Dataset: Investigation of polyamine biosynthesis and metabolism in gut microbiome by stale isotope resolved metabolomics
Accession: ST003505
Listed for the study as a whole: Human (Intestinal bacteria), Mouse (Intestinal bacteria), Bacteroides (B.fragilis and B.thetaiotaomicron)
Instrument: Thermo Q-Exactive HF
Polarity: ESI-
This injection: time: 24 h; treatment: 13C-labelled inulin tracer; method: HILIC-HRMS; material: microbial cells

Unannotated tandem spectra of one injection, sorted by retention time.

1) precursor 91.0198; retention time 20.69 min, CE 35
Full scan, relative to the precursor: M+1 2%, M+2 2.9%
DOMINANT: [74.989 / 91.020]
INTERMEDIATE: [59.965 / 75.960]

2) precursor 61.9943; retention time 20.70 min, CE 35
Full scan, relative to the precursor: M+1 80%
DOMINANT: [60.991]
INTERMEDIATE: [61.986]
MINOR: [61.994]

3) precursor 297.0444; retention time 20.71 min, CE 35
DOMINANT: [149.007 / 264.982 / 281.013 / 297.044]
INTERMEDIATE: [150.007 / 265.982 / 282.992]
MINOR: [282.014]

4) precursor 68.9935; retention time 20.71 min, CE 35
DOMINANT: [68.994]

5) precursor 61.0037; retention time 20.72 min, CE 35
DOMINANT: [60.991]

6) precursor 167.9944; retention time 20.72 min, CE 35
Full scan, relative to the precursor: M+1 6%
DOMINANT: [68.994]

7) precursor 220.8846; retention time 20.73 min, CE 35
DOMINANT: [56.994 / 72.968 / 220.885]
INTERMEDIATE: [59.983 / 60.991 / 114.962]

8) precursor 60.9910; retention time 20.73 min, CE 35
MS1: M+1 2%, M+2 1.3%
DOMINANT: [60.991]

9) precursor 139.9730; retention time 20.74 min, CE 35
DOMINANT: [56.994 / 59.983 / 95.983]
INTERMEDIATE: [60.991 / 61.986 / 103.983 / 114.963 / 119.094]
MINOR: [99.079 / 127.839]

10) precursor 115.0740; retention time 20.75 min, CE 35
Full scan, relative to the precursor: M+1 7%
DOMINANT: [83.012 / 115.074]
INTERMEDIATE: [71.012]
MINOR: [59.012 / 60.007]

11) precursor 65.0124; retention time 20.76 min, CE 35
DOMINANT: [65.012]
MINOR: [63.991 / 64.005]

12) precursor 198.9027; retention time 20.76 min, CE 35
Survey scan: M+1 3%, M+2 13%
DOMINANT: [60.991]
INTERMEDIATE: [72.967 / 154.913 / 172.924 / 198.902]

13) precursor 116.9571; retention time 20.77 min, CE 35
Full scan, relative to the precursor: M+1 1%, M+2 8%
DOMINANT: [60.991 / 72.968]

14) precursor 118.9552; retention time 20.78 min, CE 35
DOMINANT: [60.991 / 74.966]
INTERMEDIATE: [61.986 / 61.994 / 62.995 / 72.968]

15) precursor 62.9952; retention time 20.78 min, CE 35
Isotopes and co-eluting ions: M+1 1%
DOMINANT: [61.986 / 62.995]
INTERMEDIATE: [61.994]

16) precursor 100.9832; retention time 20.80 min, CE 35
DOMINANT: [56.994 / 60.991]

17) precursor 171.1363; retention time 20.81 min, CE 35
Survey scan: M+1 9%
DOMINANT: [171.136]
INTERMEDIATE: [127.074]

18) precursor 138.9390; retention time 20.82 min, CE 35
DOMINANT: [56.994 / 59.983]
INTERMEDIATE: [55.028 / 60.991 / 68.994 / 72.967]
MINOR: [95.984]

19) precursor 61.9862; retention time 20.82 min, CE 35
DOMINANT: [60.991 / 61.986]
MINOR: [61.994]

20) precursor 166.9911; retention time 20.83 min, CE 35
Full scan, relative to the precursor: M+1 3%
DOMINANT: [68.994]
INTERMEDIATE: [166.991]

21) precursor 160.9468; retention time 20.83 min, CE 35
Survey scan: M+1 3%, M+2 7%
DOMINANT: [60.991 / 72.968]
INTERMEDIATE: [116.957]

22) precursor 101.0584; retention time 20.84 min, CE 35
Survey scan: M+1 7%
DOMINANT: [56.994 / 101.058]
INTERMEDIATE: [60.991]

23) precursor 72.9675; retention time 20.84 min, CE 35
DOMINANT: [53.901 / 62.573 / 72.967]

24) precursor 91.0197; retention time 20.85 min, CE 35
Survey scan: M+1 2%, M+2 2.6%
DOMINANT: [74.989 / 91.020]
MINOR: [59.965]

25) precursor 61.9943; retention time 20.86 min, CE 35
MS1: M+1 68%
DOMINANT: [60.991]
INTERMEDIATE: [61.986]
MINOR: [61.994]

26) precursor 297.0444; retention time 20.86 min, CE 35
DOMINANT: [149.007 / 264.982 / 281.013 / 297.044]
INTERMEDIATE: [150.007 / 223.025 / 265.982 / 282.014 / 282.992]
MINOR: [92.999]

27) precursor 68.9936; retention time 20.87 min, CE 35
DOMINANT: [68.994]

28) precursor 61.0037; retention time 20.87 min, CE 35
DOMINANT: [60.991]

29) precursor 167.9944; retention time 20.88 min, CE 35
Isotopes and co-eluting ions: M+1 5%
DOMINANT: [68.994]

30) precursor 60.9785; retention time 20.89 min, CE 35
DOMINANT: [60.991]

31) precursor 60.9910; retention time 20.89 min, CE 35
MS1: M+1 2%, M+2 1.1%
DOMINANT: [60.991]

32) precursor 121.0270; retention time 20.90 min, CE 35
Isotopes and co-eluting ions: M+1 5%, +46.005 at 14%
DOMINANT: [93.032 / 121.027]
INTERMEDIATE: [94.036]

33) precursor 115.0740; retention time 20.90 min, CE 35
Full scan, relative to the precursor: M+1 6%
DOMINANT: [83.012 / 115.074]
INTERMEDIATE: [71.012]
MINOR: [59.012 / 72.015]

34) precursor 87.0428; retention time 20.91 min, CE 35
DOMINANT: [87.043]
MINOR: [52.543 / 57.033 / 79.676]

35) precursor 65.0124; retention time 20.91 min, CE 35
DOMINANT: [65.012]
MINOR: [63.991]

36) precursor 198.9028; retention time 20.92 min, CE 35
DOMINANT: [60.991]
INTERMEDIATE: [72.967 / 154.913 / 198.903]
MINOR: [172.924]

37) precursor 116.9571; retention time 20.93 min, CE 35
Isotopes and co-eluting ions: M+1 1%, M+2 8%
DOMINANT: [60.991 / 72.968]

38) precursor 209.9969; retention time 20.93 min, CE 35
DOMINANT: [57.650 / 104.439 / 105.600 / 161.427]

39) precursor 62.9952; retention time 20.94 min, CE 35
DOMINANT: [62.995]
MINOR: [60.991]

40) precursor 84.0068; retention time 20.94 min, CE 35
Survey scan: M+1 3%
DOMINANT: [59.983 / 67.072 / 73.908]

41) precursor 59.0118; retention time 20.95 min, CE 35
DOMINANT: [59.012]
MINOR: [57.974 / 58.028]

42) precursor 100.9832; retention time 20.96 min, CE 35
DOMINANT: [56.994 / 60.991]

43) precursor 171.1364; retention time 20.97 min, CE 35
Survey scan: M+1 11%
DOMINANT: [171.137]
INTERMEDIATE: [127.074]
MINOR: [96.958 / 128.077]

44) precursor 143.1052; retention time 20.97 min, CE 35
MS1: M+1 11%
DOMINANT: [143.105]
MINOR: [78.998 / 83.011 / 99.923]

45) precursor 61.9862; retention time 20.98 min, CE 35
DOMINANT: [60.991 / 61.986]

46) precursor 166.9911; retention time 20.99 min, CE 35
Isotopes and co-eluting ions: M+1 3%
DOMINANT: [68.994]
INTERMEDIATE: [166.991]

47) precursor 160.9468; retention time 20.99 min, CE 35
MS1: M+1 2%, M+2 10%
DOMINANT: [60.991 / 72.968]
INTERMEDIATE: [61.986 / 116.957]

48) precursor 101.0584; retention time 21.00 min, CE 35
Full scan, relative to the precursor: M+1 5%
DOMINANT: [56.994 / 101.058]
INTERMEDIATE: [60.991]
MINOR: [61.986]

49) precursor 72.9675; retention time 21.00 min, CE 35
DOMINANT: [57.991 / 59.493 / 72.967]

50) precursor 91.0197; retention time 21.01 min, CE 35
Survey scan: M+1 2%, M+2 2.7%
DOMINANT: [74.989 / 91.020]
INTERMEDIATE: [59.965]
MINOR: [75.960]

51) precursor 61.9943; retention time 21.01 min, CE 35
DOMINANT: [60.991 / 61.986]

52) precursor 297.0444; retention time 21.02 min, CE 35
DOMINANT: [149.007 / 264.982 / 281.014 / 297.045]
INTERMEDIATE: [150.008 / 282.993]
MINOR: [92.075 / 190.100]

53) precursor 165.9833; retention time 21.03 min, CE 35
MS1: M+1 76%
DOMINANT: [68.994]

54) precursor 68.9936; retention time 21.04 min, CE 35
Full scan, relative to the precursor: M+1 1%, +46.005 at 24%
DOMINANT: [68.994]
MINOR: [50.002 / 57.246 / 62.970 / 67.012]

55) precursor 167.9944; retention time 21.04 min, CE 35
DOMINANT: [68.994]
INTERMEDIATE: [76.651 / 78.788 / 96.692 / 141.943]

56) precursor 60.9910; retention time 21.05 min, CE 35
DOMINANT: [50.905 / 50.955 / 51.305 / 51.377 / 51.792 / 53.044 / 53.285 / 53.870 / 55.263 / 56.268 / 56.286 / 56.909 / 58.114 / 58.241 / 58.868 / 59.195 / 59.283]

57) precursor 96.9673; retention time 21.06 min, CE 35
DOMINANT: [50.957 / 70.906 / 85.714]

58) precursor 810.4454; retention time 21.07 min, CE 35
DOMINANT: [196.869 / 345.176 / 348.065 / 457.185]

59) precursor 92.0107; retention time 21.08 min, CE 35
DOMINANT: [70.858 / 78.059]

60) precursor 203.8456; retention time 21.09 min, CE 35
DOMINANT: [72.018 / 102.242 / 125.386 / 193.209 / 195.030 / 200.672]

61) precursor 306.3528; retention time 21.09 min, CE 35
DOMINANT: [52.951 / 59.168 / 64.729 / 74.447 / 196.369 / 206.116 / 245.244]

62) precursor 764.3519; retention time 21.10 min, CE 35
DOMINANT: [57.018 / 57.044 / 73.036 / 77.886 / 147.096 / 149.988 / 344.879 / 388.716 / 403.313 / 625.441]

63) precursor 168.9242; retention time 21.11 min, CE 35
DOMINANT: [50.160 / 53.816 / 54.572 / 58.613 / 60.475 / 90.381 / 94.720 / 108.684 / 129.355]

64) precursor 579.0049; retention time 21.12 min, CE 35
DOMINANT: [76.966 / 112.927 / 358.757]

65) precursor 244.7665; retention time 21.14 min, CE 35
DOMINANT: [59.127 / 62.332 / 69.787 / 72.860 / 74.086 / 83.123 / 111.498 / 111.723 / 133.114]

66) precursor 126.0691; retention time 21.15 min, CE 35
DOMINANT: [52.952 / 54.652 / 59.452 / 61.174 / 66.146 / 66.912 / 67.539 / 86.129 / 102.078]

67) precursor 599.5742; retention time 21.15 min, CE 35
DOMINANT: [80.960 / 85.105 / 179.014 / 316.875 / 361.231]

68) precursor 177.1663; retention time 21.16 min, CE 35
DOMINANT: [51.631 / 59.607 / 70.078 / 79.564]

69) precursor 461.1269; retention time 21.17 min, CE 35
DOMINANT: [71.052 / 95.889 / 166.988 / 184.149 / 390.101]

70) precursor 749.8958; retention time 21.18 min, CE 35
DOMINANT: [83.896 / 117.836 / 267.022 / 372.923 / 384.958]

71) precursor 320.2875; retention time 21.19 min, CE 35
DOMINANT: [52.438 / 60.346 / 61.070 / 67.275 / 74.315 / 127.843 / 130.766 / 135.651 / 188.500 / 215.204]

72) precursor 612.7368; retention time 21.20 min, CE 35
DOMINANT: [65.040 / 167.971 / 231.928 / 250.280]

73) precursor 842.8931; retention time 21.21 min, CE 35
DOMINANT: [66.856 / 94.029 / 149.511 / 179.633 / 235.544 / 287.931]

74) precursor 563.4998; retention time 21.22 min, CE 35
DOMINANT: [80.111 / 132.040 / 182.150 / 231.817]
